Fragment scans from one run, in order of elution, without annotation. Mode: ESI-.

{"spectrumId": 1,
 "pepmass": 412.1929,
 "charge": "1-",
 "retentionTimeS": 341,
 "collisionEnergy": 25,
 "ions": {"99.9241": 338, "115.9192": 370, "116.9270": 514, "275.1768": 164, "386.2134": 1000, "412.1916": 233}}

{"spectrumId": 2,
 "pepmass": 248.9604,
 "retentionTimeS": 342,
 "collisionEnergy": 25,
 "ions": {"112.9844": 1000}}

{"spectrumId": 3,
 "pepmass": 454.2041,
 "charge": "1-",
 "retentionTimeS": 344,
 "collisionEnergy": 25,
 "ions": {"97.4797": 1000, "125.6976": 348, "198.0238": 333, "286.1191": 429, "353.3891": 410}}

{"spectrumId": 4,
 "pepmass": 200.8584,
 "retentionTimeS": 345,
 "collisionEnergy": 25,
 "ions": {"75.0067": 321, "115.9188": 161, "139.1118": 587, "158.8920": 142, "183.1022": 408, "200.8587": 1000}}

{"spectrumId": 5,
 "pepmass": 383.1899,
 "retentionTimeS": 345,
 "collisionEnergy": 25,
 "ions": {"95.8594": 108, "101.9326": 112, "115.9189": 119, "116.9271": 202, "383.1898": 1000}}

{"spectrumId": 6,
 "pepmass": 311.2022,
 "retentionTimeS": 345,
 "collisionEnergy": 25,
 "ions": {"88.8638": 63, "108.9547": 85, "136.8173": 68, "149.0972": 65, "174.9554": 1000, "300.2083": 70}}

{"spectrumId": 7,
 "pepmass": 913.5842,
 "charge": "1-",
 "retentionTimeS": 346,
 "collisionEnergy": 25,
 "ions": {"112.9844": 144, "195.0444": 128, "257.1554": 159, "396.0859": 151, "695.8969": 150, "794.1008": 148, "913.5809": 1000}}

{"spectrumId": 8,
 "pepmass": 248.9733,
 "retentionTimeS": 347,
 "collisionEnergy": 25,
 "ions": {"112.9844": 14, "248.9732": 1000}}

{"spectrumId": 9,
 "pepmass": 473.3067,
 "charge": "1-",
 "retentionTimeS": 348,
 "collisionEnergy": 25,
 "ions": {"80.0329": 492, "97.4781": 1000, "111.8594": 458, "136.2783": 560, "143.6821": 614, "182.5894": 525}}

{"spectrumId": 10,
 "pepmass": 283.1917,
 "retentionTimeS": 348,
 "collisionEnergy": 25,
 "ions": {"88.9203": 251, "251.2104": 229, "283.1920": 1000}}

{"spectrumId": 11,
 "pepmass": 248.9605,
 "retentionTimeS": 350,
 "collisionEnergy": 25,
 "ions": {"112.9843": 1000}}

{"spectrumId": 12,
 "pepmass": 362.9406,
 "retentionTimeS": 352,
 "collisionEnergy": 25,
 "ions": {"97.4749": 220, "97.4804": 183, "107.7716": 143, "147.3645": 142, "151.9446": 140, "158.9770": 1000}}

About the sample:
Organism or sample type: Homo sapiens
Acquired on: Thermo Q Exactive Orbitrap
Sample: extract: methanol-chloroform lipid extraction; material: renal cancer cells; strain: RCC4; method: negative ion mode; genotype: STBD1 knockdown (shSTBD1); medium: DMEM with 10% fetal bovine serum
Data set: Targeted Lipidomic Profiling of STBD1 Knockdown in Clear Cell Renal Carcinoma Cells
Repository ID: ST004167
